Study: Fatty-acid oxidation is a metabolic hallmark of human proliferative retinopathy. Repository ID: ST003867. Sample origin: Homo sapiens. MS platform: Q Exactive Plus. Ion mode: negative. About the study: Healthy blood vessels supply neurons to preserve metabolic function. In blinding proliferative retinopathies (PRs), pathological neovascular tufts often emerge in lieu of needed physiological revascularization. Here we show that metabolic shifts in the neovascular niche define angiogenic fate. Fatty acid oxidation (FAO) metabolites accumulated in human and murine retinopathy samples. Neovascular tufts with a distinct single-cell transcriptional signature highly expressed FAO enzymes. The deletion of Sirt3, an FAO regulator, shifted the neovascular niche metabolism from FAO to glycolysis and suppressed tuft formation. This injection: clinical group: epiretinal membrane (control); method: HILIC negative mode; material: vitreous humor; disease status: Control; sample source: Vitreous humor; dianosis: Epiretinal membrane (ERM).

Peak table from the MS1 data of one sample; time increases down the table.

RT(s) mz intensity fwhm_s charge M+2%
412 175.035 2.2e5 9 - -
413 127.002 8.5e5 1 - -
414 76.970 1.8e6 7 - -
415 115.004 2.8e5 10 - -
417 141.023 1.5e5 20 - -
418 142.020 9.7e5 5 - -
418 142.999 2.7e5 4 - -
418 115.004 3.7e5 3 - -
419 105.019 1.3e6 4 - -
419 116.929 4.2e5 9 - -
419 142.999 2.5e5 3 - -
419 172.950 2.3e5 11 - -
419 141.011 1.5e5 10 - -
419 175.036 2.3e5 9 - -
420 213.075 2.0e5 4 - -
421 108.996 1.1e6 4 - -
422 105.019 1.4e6 2 - -
422 115.004 5.9e5 4 - -
423 188.057 4.2e5 5 - -
423 141.020 4.1e5 1 - -
424 205.072 3.2e5 8 - -
424 142.999 2.7e5 1 - -
424 212.065 3.2e5 10 - -
424 213.075 2.1e5 2 - -
424 108.996 1.1e6 3 - -
424 115.004 7.3e5 2 - -
425 189.077 1.6e5 11 - -
426 175.036 2.5e5 7 - -
426 212.065 3.1e5 6 - -
426 142.999 2.6e5 5 - -
426 172.951 2.2e5 6 - -
427 187.061 1.9e5 11 - -
427 115.004 9.9e5 3 - -
427 71.014 3.4e5 9 - -
427 173.046 3.2e5 8 - -
428 213.075 2.1e5 2 - -
429 130.051 5.4e5 6 - -
429 89.024 1.8e6 2 - -
429 173.082 2.8e5 7 - -
429 114.020 2.1e5 5 - -
430 88.040 2.3e5 5 - -
430 108.996 1.1e6 6 - -
430 131.035 5.1e5 2 - -
430 175.037 2.4e5 8 - -
430 142.999 2.3e5 2 - -
430 243.160 1.8e5 8 - -
430 187.098 5.8e5 6 1 -
430 212.065 3.0e5 11 - -
431 159.066 4.4e5 7 - -
431 191.056 2.4e5 11 - -
431 99.045 2.7e5 6 - -
432 131.035 1.3e6 2 - -
432 145.051 1.0e6 4 1 -
432 142.020 8.0e5 21 - -
432 175.036 2.3e5 10 - -
432 105.019 1.4e6 6 - -
432 132.996 2.9e5 45 - -
432 175.061 2.6e5 11 - -
432 142.999 2.3e5 4 - -
434 108.996 1.0e6 2 - -
434 89.024 1.8e6 2 - -
434 147.030 7.4e5 2 - -
434 425.292 4.9e5 242 - -
434 152.986 2.0e5 5 - -
435 87.045 3.9e5 8 - -
435 212.085 3.2e5 43 - -
435 108.996 1.1e6 2 - -
436 127.002 6.0e5 2 - -
436 213.075 2.2e5 8 - -
436 89.024 1.9e6 3 - -
436 147.030 8.2e5 4 1 -
436 103.004 2.2e5 32 - -
437 73.029 1.1e6 2 - -
437 141.021 2.8e5 2 - -
437 115.004 1.5e6 10 - -
437 119.017 6.1e5 38 - -
437 142.999 2.1e5 2 - -
437 89.024 1.8e6 2 - -
438 108.996 1.1e6 2 - -
439 105.019 1.4e6 10 - -
439 99.009 1.2e6 5 1 -
439 172.950 2.4e5 7 - -
440 115.004 1.9e6 2 - -
440 108.996 1.1e6 3 - -
441 95.980 4.4e5 62 - -
441 163.025 4.2e5 13 - -
441 142.999 2.1e5 4 - -
442 73.029 1.6e6 2 - -
442 71.014 4.8e5 25 - -
443 175.037 2.0e5 4 - -
443 73.029 7.5e5 3 - -
444 134.018 6.5e5 5 - -
444 157.012 4.0e5 8 - -
444 207.015 4.0e5 8 1 -
444 172.951 2.2e5 7 - -
445 112.040 3.7e5 6 - -
445 228.997 2.8e5 8 - -
446 148.033 2.7e5 4 - -
446 108.996 1.1e6 2 - -
446 142.999 2.4e5 3 - -
447 172.951 2.3e5 4 - -
447 99.045 1.0e6 5 - -
447 212.065 3.2e5 22 - -
447 213.074 2.1e5 2 - -
447 99.045 1.0e6 2 - -
447 172.951 2.6e5 4 - -
447 175.036 2.2e5 4 - -
448 89.024 1.7e6 1 1 -
448 115.040 3.0e5 12 - -
448 105.019 1.4e6 2 - -
448 129.019 3.7e5 2 - -
448 408.284 3.2e5 183 - -
449 76.970 1.9e6 17 - -
449 89.024 1.8e6 4 - -
449 357.062 2.3e5 6 1 -
449 142.999 2.0e5 1 - -
449 149.009 1.6e5 4 - -
449 155.947 6.3e5 101 1 -
449 103.004 3.6e5 3 - -
449 172.951 2.9e5 3 - -
449 175.036 2.3e5 16 - -
449 173.082 2.1e5 7 - -
450 95.980 4.4e5 3 - -
450 168.963 2.9e5 65 - -
450 108.996 1.2e6 3 - -
450 142.999 2.3e5 2 - -
450 213.075 2.2e5 5 - -
451 103.004 8.7e5 2 - -
451 172.952 2.4e5 2 - -
451 175.037 2.3e5 6 - -
451 105.019 1.3e6 4 - -
452 108.996 1.1e6 3 - -
452 141.020 2.8e5 2 - -
452 142.999 2.0e5 5 - -
453 87.045 1.2e6 2 - -
454 175.061 3.1e5 6 - -
454 131.035 7.2e5 3 - -
455 117.019 1.5e6 9 1 -
455 105.019 1.3e6 3 - -
455 127.001 6.2e5 3 - -
455 87.045 1.8e6 2 1 -
455 89.024 1.8e6 6 - -
455 131.035 8.3e5 3 1 -
455 73.029 7.6e5 4 - -
455 95.980 4.4e5 6 - -
456 76.970 1.9e6 2 - -
457 103.004 1.9e6 3 - -
457 87.045 1.3e6 2 - -
457 108.996 1.2e6 4 - -
457 142.999 2.1e5 2 - -
457 138.971 1.5e5 2 - -
458 212.065 3.0e5 9 - -
458 71.014 4.5e5 18 - -
458 172.950 2.9e5 15 - -
458 119.035 2.6e5 7 - -
458 213.075 2.0e5 4 - -
458 132.996 2.9e5 64 - -
459 172.952 3.1e5 5 - -
459 239.093 2.8e5 6 1 -
459 511.275 1.6e5 25 1 -
459 89.024 1.7e6 1 - -
459 142.020 6.8e5 1 - -
459 142.999 1.9e5 2 - -
459 108.996 1.1e6 1 - -
460 117.019 8.3e5 5 - -
460 127.001 5.9e5 8 - -
460 138.971 4.4e5 6 - -
460 118.999 3.7e5 6 - -
460 191.056 2.3e5 6 - -
460 172.952 2.5e5 3 - -
460 205.072 1.7e5 12 - -
461 115.004 1.4e6 13 - -
461 129.019 9.7e5 4 1 -
462 89.024 1.7e6 3 - -
462 209.031 1.3e6 5 1 -
462 119.017 5.4e5 2 - -
462 85.029 4.3e5 7 - -
462 108.996 1.1e6 9 - -
462 212.066 3.1e5 12 - -
463 145.014 1.5e5 9 - -
463 129.019 9.3e5 3 - -
463 154.966 2.2e5 6 - -
464 103.004 4.6e5 14 - -
464 212.065 3.0e5 7 - -
464 172.950 2.9e5 4 - -
464 213.075 2.2e5 9 - -
465 95.980 4.6e5 6 - -
465 142.020 6.5e5 8 - -
465 141.020 2.4e5 1 - -
465 105.019 1.3e6 4 - -
465 127.001 6.1e5 2 - -
465 175.052 2.0e5 2 - -
466 155.947 6.6e5 16 - -
466 117.019 7.0e5 3 - -
466 482.102 2.9e5 5 - -
467 172.951 2.9e5 5 - -
468 96.960 4.5e5 1 - -
468 89.024 1.7e6 6 - -
468 117.019 6.6e5 2 - -
468 95.980 4.9e5 3 - -
